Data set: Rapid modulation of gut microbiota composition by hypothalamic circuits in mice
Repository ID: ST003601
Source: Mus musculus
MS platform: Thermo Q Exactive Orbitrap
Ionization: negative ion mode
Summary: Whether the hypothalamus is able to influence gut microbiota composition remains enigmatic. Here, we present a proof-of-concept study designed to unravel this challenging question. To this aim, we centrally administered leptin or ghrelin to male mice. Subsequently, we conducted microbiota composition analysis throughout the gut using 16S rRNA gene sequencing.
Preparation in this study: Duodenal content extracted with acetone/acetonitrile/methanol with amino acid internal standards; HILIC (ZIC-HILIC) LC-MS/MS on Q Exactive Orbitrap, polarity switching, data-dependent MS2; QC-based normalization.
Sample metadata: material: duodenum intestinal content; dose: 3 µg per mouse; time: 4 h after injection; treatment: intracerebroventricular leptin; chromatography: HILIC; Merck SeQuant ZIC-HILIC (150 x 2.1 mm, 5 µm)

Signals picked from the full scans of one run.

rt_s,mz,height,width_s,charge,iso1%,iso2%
949,203.0055,6.3e4,45,-,-,-
949,192.0675,4.3e4,71,-,-,-
949,157.0377,3.6e4,23,-,-,-
949,241.8991,3.2e4,45,-,-,-
949,181.9480,3.1e4,45,-,-,-
949,135.0463,2.8e4,42,-,-,-
952,208.9351,1.3e5,42,-,-,-
952,254.0153,9.7e4,58,-,-,-
952,514.2840,9.6e4,13,-,-,-
952,158.8478,8.8e4,51,-,-,-
952,148.9712,5.9e4,38,-,-,-
952,243.9562,5.6e4,42,-,-,-
952,248.9604,5.5e4,35,-,-,-
952,172.0989,4.5e4,93,-,-,-
952,311.2229,4.1e4,148,-,-,-
952,216.9377,3.3e4,45,-,-,-
952,172.0625,3.3e4,29,-,-,-
952,240.9108,3.3e4,16,-,-,-
952,156.0063,3.2e4,42,-,-,-
952,161.8435,3.1e4,48,-,-,-
955,91.0277,4.3e5,61,-,-,-
955,182.9978,1.4e5,131,-,-,-
955,345.2142,9.7e4,26,-,-,-
955,207.9190,4.7e4,42,-,-,-
955,118.9053,4.2e4,61,-,-,-
955,142.9829,4.0e4,48,-,-,-
955,158.9921,2.2e4,19,-,-,-
959,258.1818,3.4e5,16,-,-,-
959,121.9453,6.8e4,42,-,-,-
959,63.9925,6.5e4,74,-,-,-
959,91.9906,4.6e4,23,-,-,-
959,310.9319,4.1e4,35,-,-,-
962,304.2361,3.0e4,61,-,-,-
965,257.0714,4.0e5,16,-,-,-
965,90.9937,1.3e5,48,-,-,-
965,268.0421,7.1e4,13,-,-,-
968,222.0500,5.4e5,19,-,-,-
968,318.1429,4.6e5,10,-,-,-
968,226.0696,4.0e5,13,-,-,-
968,239.0400,3.7e5,19,-,-,-
968,190.0396,3.0e5,13,-,-,-
968,155.0604,2.0e5,16,-,-,-
968,340.1250,1.7e5,10,-,-,-
968,212.0215,1.4e5,19,-,-,-
968,162.0711,1.2e5,13,-,-,-
968,137.0368,1.1e5,23,-,-,-
968,282.0053,1.1e5,10,-,-,-
968,231.0618,8.8e4,39,-,-,-
968,173.0100,6.7e4,87,-,-,-
968,274.0113,6.5e4,19,-,-,-
968,252.0389,6.2e4,13,-,-,-
968,294.9900,5.8e4,19,-,-,-
968,132.0679,5.4e4,131,-,-,-
968,154.9996,5.1e4,42,-,-,-
968,136.0527,4.3e4,99,-,-,-
968,274.0210,3.8e4,16,-,-,-
968,162.0778,3.0e4,29,-,-,-
972,312.9292,3.1e4,19,-,-,-
975,290.0368,9.0e4,19,-,-,-
975,248.0511,5.8e4,16,-,-,-
975,255.0294,4.4e4,19,-,-,-
975,61.9899,3.8e4,29,-,-,-
978,183.0052,4.1e4,35,-,-,-
978,159.9731,3.9e4,32,-,-,-
978,181.9480,3.7e4,13,-,-,-
978,183.0556,2.4e4,22,-,-,-
981,96.0099,5.7e4,26,-,-,-
984,68.9958,4.0e5,32,-,-,-
984,91.0145,2.0e5,13,-,-,-
984,118.0240,5.1e4,26,-,-,-
984,158.0469,3.1e4,48,-,-,-
988,345.2148,1.5e5,16,-,-,-
988,229.0058,9.7e4,67,-,-,-
988,187.0985,6.9e4,26,-,-,-
988,309.0793,6.6e4,16,-,-,-
988,174.0418,4.8e4,19,-,-,-
988,114.0207,4.8e4,13,-,-,-
988,169.0630,4.1e4,77,-,-,-
988,251.1148,3.7e4,19,-,-,-
988,185.0574,3.6e4,22,-,-,-
988,165.0760,3.3e4,32,-,-,-
991,219.1102,4.9e5,13,-,-,-
991,241.0920,4.3e5,19,-,-,-
991,91.0276,4.1e5,19,-,-,-
991,131.0837,3.5e5,13,-,-,-
991,183.1134,2.4e5,13,-,-,-
991,236.1003,2.2e5,16,-,-,-
991,209.0816,9.7e4,19,-,-,-
991,174.1026,8.6e4,13,-,-,-
991,276.1386,6.4e4,16,-,-,-
991,91.9907,5.2e4,32,-,-,-
994,533.1045,2.1e5,19,-,-,-
994,258.0819,9.0e4,16,-,-,-
994,386.2416,7.7e4,10,-,-,-
994,229.1559,7.2e4,26,-,-,-
994,114.0573,5.1e4,26,-,-,-
994,190.0550,3.8e4,26,-,-,-
994,141.0318,3.7e4,51,-,-,-
994,271.2273,3.6e4,22,-,-,-
994,243.0094,3.2e4,32,-,-,-
997,168.0789,1.1e5,13,-,-,-
997,373.2207,8.5e4,13,-,-,-
997,141.0206,4.2e4,80,-,-,-
997,325.2384,3.6e4,70,-,-,-
997,113.0499,3.1e4,32,-,-,-
1001,272.1725,7.9e4,22,-,-,-
1001,194.0829,5.1e4,257,-,-,-
1001,112.0416,3.8e4,29,-,-,-
1004,162.8402,6.2e5,16,-,-,-
1004,255.1099,4.6e5,16,-,-,-
1004,175.0257,1.4e5,26,-,-,-
1004,191.8561,8.0e4,16,-,-,-
1004,453.3048,4.4e4,42,-,-,-
1007,187.8618,7.4e5,16,-,-,-
1007,160.8431,6.7e5,16,-,-,-
1007,189.8588,4.5e5,16,-,-,-
1007,90.9809,4.2e5,71,-,-,-
1007,164.8371,2.1e5,16,-,-,-
1007,214.8804,1.7e5,16,-,-,-
1007,288.0948,1.2e5,16,-,-,-
1007,159.9730,1.1e5,122,-,-,-
1007,94.9726,7.3e4,389,-,-,-
1010,140.9873,4.4e5,83,-,-,-
1010,568.3100,9.5e4,16,-,-,-
1010,203.9372,9.0e4,64,-,-,-
1010,573.2101,6.0e4,16,-,-,-
1013,235.9538,6.1e5,119,-,-,-
1013,68.9958,3.9e5,22,-,-,-
1013,273.0199,3.6e5,19,-,-,-
1013,218.9648,1.9e5,267,-,-,-
1013,182.9828,1.4e5,70,-,-,-
1013,172.9587,1.4e5,48,-,-,-
1013,185.0131,8.2e4,19,-,-,-
1013,142.9829,8.0e4,77,-,-,-
1013,236.9536,7.0e4,58,-,-,-
1013,283.1045,6.4e4,16,-,-,-
1013,210.9321,5.9e4,115,-,-,-
1013,164.9485,5.7e4,35,-,-,-
1013,237.9503,5.2e4,125,-,-,-
1013,82.9466,4.9e4,180,-,-,-
1013,467.3014,4.9e4,61,-,-,-
1013,127.0526,3.7e4,87,-,-,-
1013,286.9507,3.6e4,58,-,-,-
1013,171.0074,3.4e4,48,-,-,-
1013,135.0463,3.4e4,32,-,-,-
1013,233.9304,2.0e4,32,-,-,-
1017,145.0994,2.8e5,22,-,-,-
1017,291.0284,1.1e5,13,-,-,-
1017,217.9923,7.4e4,42,-,-,-
1017,255.0096,4.9e4,112,-,-,-
1020,69.0094,5.3e4,19,-,-,-
1020,114.0208,3.7e4,19,-,-,-
1023,244.1667,2.1e5,13,-,-,-
1023,200.0936,2.7e4,38,-,-,-
1026,225.0998,3.5e5,16,-,-,-
1026,197.0230,5.0e4,64,-,-,-
1026,176.9178,3.2e4,38,-,-,-
1026,312.9288,3.2e4,58,-,-,-
1026,185.0574,2.6e4,26,-,-,-
1029,236.0051,4.2e4,32,-,-,-
1029,248.0778,3.8e4,115,-,-,-
1029,137.0467,3.8e4,58,-,-,-
1029,157.0377,3.6e4,67,-,-,-
1029,243.0625,3.4e4,32,-,-,-
1033,255.1100,4.4e5,16,-,-,-
1033,91.0282,3.5e5,32,-,-,-
1033,248.9220,1.5e5,99,-,-,-
1033,318.1057,7.1e4,16,-,-,-
1033,139.0049,4.0e4,125,-,-,-
1036,91.9908,7.9e4,67,-,-,-
1036,155.8753,4.6e4,38,-,-,-
1036,160.0448,3.3e4,19,-,-,-
1036,265.9506,3.2e4,35,-,-,-
1036,299.9189,2.5e4,26,-,-,-
1036,157.0516,2.3e4,26,-,-,-
1039,164.9580,7.0e4,102,-,-,-
1039,343.1989,5.5e4,16,-,-,-
1039,131.0838,5.1e4,13,-,-,-
1039,182.9230,2.5e4,42,-,-,-
1042,90.9812,4.7e5,41,-,-,-
1042,68.9958,4.3e5,54,-,-,-
1042,91.0159,1.6e5,26,-,-,-
1042,423.2752,7.5e4,109,-,-,-
1042,84.9437,4.3e4,86,-,-,-
1042,134.0009,3.5e4,112,-,-,-
1042,129.0321,3.4e4,74,-,-,-
1042,154.0588,2.7e4,35,-,-,-
1042,313.9308,2.6e4,51,-,-,-
1045,148.0450,2.0e5,61,-,-,-
1045,208.9351,1.5e5,119,-,-,-
1045,310.9318,5.4e4,93,-,-,-
1045,144.9245,4.3e4,144,-,-,-
1045,221.9032,3.1e4,26,-,-,-
1048,96.0099,5.8e4,67,-,-,-
1048,130.0634,3.8e4,26,-,-,-
1052,154.0520,3.0e4,29,-,-,-
1055,282.1204,1.6e5,16,-,-,-
1055,196.9475,3.1e4,48,-,-,-
1058,75.0090,5.5e5,768,-,-,-
1058,91.0272,4.0e5,26,-,-,-
1058,241.0944,2.1e5,26,-,-,-
1058,83.0256,1.8e5,460,-,-,-
1058,226.0653,5.2e4,99,-,-,-
1058,114.9911,4.9e4,148,-,-,-
1058,174.0417,3.0e4,29,-,-,-
1061,268.1047,2.6e5,19,-,-,-
1061,164.9485,4.6e4,84,-,-,-
1061,98.0258,4.0e4,35,-,-,-
1061,162.8952,2.7e4,54,-,-,-
1061,73.0296,2.5e4,22,-,-,-
1065,211.0843,2.0e5,19,-,-,-
1065,182.9976,1.2e5,93,-,-,-
1065,396.1643,8.8e4,16,-,-,-
1065,91.0314,3.9e4,35,-,-,-
1065,136.9110,3.6e4,26,-,-,-
1065,170.0468,2.3e4,16,-,-,-
1068,176.9178,1.2e5,19,-,-,-
1068,88.0045,5.0e4,29,-,-,-
1068,73.9707,2.9e4,70,-,-,-
1071,116.9085,6.1e4,157,-,-,-
1074,157.9773,1.9e5,51,-,-,-
1074,265.9504,5.8e4,61,-,-,-
1074,483.1953,4.5e4,19,-,-,-
1074,144.0466,4.3e4,131,-,-,-
1074,453.3045,3.9e4,51,-,-,-
1074,153.0316,3.8e4,35,-,-,-
1077,130.9585,9.8e4,48,-,-,-
1077,159.9663,3.9e4,83,-,-,-
1077,165.0760,3.4e4,35,-,-,-
1077,141.0205,3.4e4,35,-,-,-
1081,91.0276,4.3e5,22,-,-,-
1081,375.2755,8.7e4,35,-,-,-
1081,346.0560,5.6e4,48,-,-,-
1081,168.8880,5.0e4,22,-,-,-
1081,264.9341,3.7e4,55,-,-,-
1081,128.8793,3.4e4,42,-,-,-
1081,154.9294,3.3e4,48,-,-,-
1087,274.1518,2.5e5,13,-,-,-
1087,347.1938,9.8e4,13,-,-,-
1087,342.1412,5.1e4,16,-,-,-
1087,173.0576,4.0e4,22,-,-,-
1087,135.0519,3.3e4,48,-,-,-
1090,90.9821,2.3e5,29,-,-,-
1090,229.0061,8.9e4,328,-,-,-
1090,118.0240,6.4e4,115,-,-,-
1090,303.1672,6.4e4,22,-,-,-
1090,236.9535,5.1e4,64,-,-,-
1090,159.0674,4.9e4,71,-,-,-
1090,188.9338,4.8e4,141,-,-,-
1090,227.0774,3.4e4,45,-,-,-
1090,248.8870,2.9e4,38,-,-,-
1090,297.2436,2.8e4,32,-,-,-
1096,216.1357,2.2e5,13,-,-,-
1100,467.3016,4.9e4,26,-,-,-
1103,325.2387,3.7e4,96,-,-,-
1103,159.9874,2.9e4,36,-,-,-
1103,142.9973,2.4e4,35,-,-,-
1106,246.1459,5.5e5,13,-,-,-
1106,570.2282,2.1e5,16,1,20,-
1106,148.0449,1.5e5,148,-,-,-
1106,182.9979,1.2e5,48,-,-,-
1106,92.0351,9.0e4,787,-,-,-
1106,185.0131,5.3e4,45,-,-,-
1106,191.9472,4.8e4,87,-,-,-
1109,91.0284,3.7e5,23,-,-,-
1109,202.1205,9.8e4,13,-,-,-
1109,135.9722,5.9e4,71,-,-,-
1109,84.9437,4.6e4,39,-,-,-
1109,136.0527,3.9e4,32,-,-,-
1109,197.0229,3.8e4,84,-,-,-
1109,220.9625,3.3e4,74,-,-,-
1109,182.9230,2.4e4,19,-,-,-
1113,73.0296,5.1e4,48,-,-,-
1113,88.9886,4.4e4,26,-,-,-
1113,84.0096,3.8e4,39,-,-,-
1113,192.0674,3.7e4,26,-,-,-
1113,213.1249,2.3e4,23,-,-,-
1116,260.1359,2.2e5,13,-,-,-
1119,90.9804,3.3e5,29,-,-,-
1122,143.0361,5.4e4,151,-,-,-
1122,82.9465,4.8e4,42,-,-,-
1122,129.0322,4.1e4,58,-,-,-
1122,158.0469,3.9e4,55,-,-,-
1125,68.9958,3.8e5,26,-,-,-
1125,339.1426,8.2e4,16,-,-,-
1125,216.1358,6.5e4,13,-,-,-
1125,226.0654,5.3e4,203,-,-,-
1125,178.9213,3.8e4,39,-,-,-
1125,141.0205,3.7e4,39,-,-,-
1129,90.9810,4.4e5,45,-,-,-
1129,130.0634,4.0e4,55,-,-,-
1135,232.1305,1.8e5,16,-,-,-
1135,69.0094,5.0e4,42,-,-,-
1135,191.9292,3.0e4,23,-,-,-
1138,91.0275,4.3e5,68,-,-,-
1138,121.0307,2.0e5,736,-,-,-
1138,104.9550,7.0e4,148,-,-,-
1138,92.9286,5.7e4,97,-,-,-
1138,152.9970,3.2e4,77,-,-,-
1142,197.8086,1.9e5,16,-,-,-
1142,195.8116,1.6e5,13,-,-,-
1142,248.9603,1.1e5,103,-,-,-
1142,199.8057,1.0e5,19,-,-,-
1142,163.0412,8.1e4,26,-,-,-
1142,160.0625,4.7e4,167,-,-,-
1142,141.0318,4.4e4,39,-,-,-
1142,153.0317,4.3e4,29,-,-,-
1142,62.9853,3.7e4,202,-,-,-
1142,167.0471,2.6e4,35,-,-,-
1145,90.9941,1.7e5,29,-,-,-
1145,115.0161,5.7e4,276,-,-,-
1145,146.9245,5.5e4,215,-,-,-
1145,146.9729,4.8e4,23,-,-,-
1145,235.9264,4.5e4,112,-,-,-
1145,90.9745,4.2e4,29,-,-,-
1148,90.9856,6.9e4,51,-,-,-
1151,90.9818,3.3e5,13,-,-,-
1151,181.9386,7.8e4,206,-,-,-
1151,155.8753,5.4e4,209,-,-,-
1151,114.0208,4.5e4,80,-,-,-
1151,243.0623,3.4e4,84,-,-,-
1151,138.8613,3.1e4,71,-,-,-
1151,73.9707,2.7e4,39,-,-,-
1151,179.9037,2.6e4,32,-,-,-
1154,170.8342,6.0e5,19,-,-,-
1154,197.8527,2.5e5,19,-,-,-
1154,195.8559,1.8e5,22,-,-,-
1154,199.8502,1.1e5,19,-,-,-
1154,174.8297,8.6e4,19,-,-,-
1154,217.9922,3.7e4,32,-,-,-
1158,168.8372,3.7e5,19,-,-,-
1158,172.8310,2.8e5,22,-,-,-
1158,94.0121,8.0e4,264,-,-,-
1158,61.9898,4.7e4,38,-,-,-
1161,122.8955,1.3e5,87,-,-,-
1161,201.8485,6.4e4,16,-,-,-
1161,260.9158,4.9e4,58,-,-,-
1161,126.9063,4.3e4,35,-,-,-
1161,173.0102,2.9e4,29,-,-,-
1161,139.0049,2.8e4,22,-,-,-
1164,96.0099,6.2e4,42,-,-,-
1164,239.9040,4.3e4,58,-,-,-
1167,212.8852,1.8e5,74,-,-,-
1167,168.8880,9.4e4,68,-,-,-
1167,118.9053,5.9e4,218,-,-,-
1167,145.9509,5.2e4,164,-,-,-
1167,173.0576,3.5e4,48,-,-,-
1170,91.0281,4.0e5,10,-,-,-
1170,90.9817,3.4e5,13,-,-,-
1170,103.0409,1.4e5,132,-,-,-
1170,187.8721,5.0e4,22,-,-,-
1170,453.3047,4.8e4,35,-,-,-
1170,192.0674,4.8e4,100,-,-,-
1170,311.2230,3.5e4,39,-,-,-
1174,68.9958,3.5e5,64,-,-,-
1174,137.0467,6.0e4,177,-,-,-
1174,226.9096,3.9e4,45,-,-,-
1174,73.0297,3.6e4,32,-,-,-
1174,129.0318,3.6e4,58,-,-,-
1174,84.9437,3.5e4,35,-,-,-
1177,228.9991,1.7e5,32,-,-,-
1177,122.0260,1.4e5,453,-,-,-
1177,136.0357,7.4e4,331,-,-,-
1177,132.0679,5.1e4,64,-,-,-
1177,118.0239,5.0e4,26,-,-,-
1177,154.9294,3.7e4,16,-,-,-
1177,212.8649,3.2e4,51,-,-,-
1180,91.0274,4.1e5,23,-,-,-
1180,90.9847,6.5e4,22,-,-,-
1180,265.9502,4.9e4,84,-,-,-
1180,401.2912,4.8e4,87,-,-,-
1180,325.2389,4.0e4,16,-,-,-
1180,292.8962,3.7e4,32,-,-,-
1180,114.0573,3.4e4,71,-,-,-
1183,159.8797,6.8e5,90,-,-,-
1183,157.0128,2.9e5,158,-,-,-
1183,174.0029,2.7e5,202,-,-,-
1183,129.0570,2.5e5,916,-,-,-
1183,186.8984,1.9e5,74,-,-,-
1183,91.0152,1.5e5,26,-,-,-
1183,207.9191,1.5e5,132,-,-,-
1183,143.8661,1.4e5,71,-,-,-
1183,245.8947,8.6e4,61,-,-,-
1183,224.9997,6.6e4,106,-,-,-
1183,140.0366,6.1e4,199,-,-,-
1183,135.0463,4.0e4,16,-,-,-
1183,232.9319,2.9e4,29,-,-,-
1186,190.8594,1.2e5,84,-,-,-
1186,82.9466,4.9e4,67,-,-,-
1186,159.9663,4.0e4,64,-,-,-
1186,289.9018,3.3e4,32,-,-,-
1190,90.9810,5.0e5,42,-,-,-
1190,163.8739,6.5e4,45,-,-,-
1190,96.0100,5.3e4,23,-,-,-
1190,187.9352,3.8e4,23,-,-,-
1190,142.9973,3.2e4,29,-,-,-
1190,191.9293,2.9e4,19,-,-,-
1193,241.8991,4.8e5,74,-,-,-
1193,243.8993,2.1e5,74,-,-,-
1193,240.9110,7.4e4,39,-,-,-
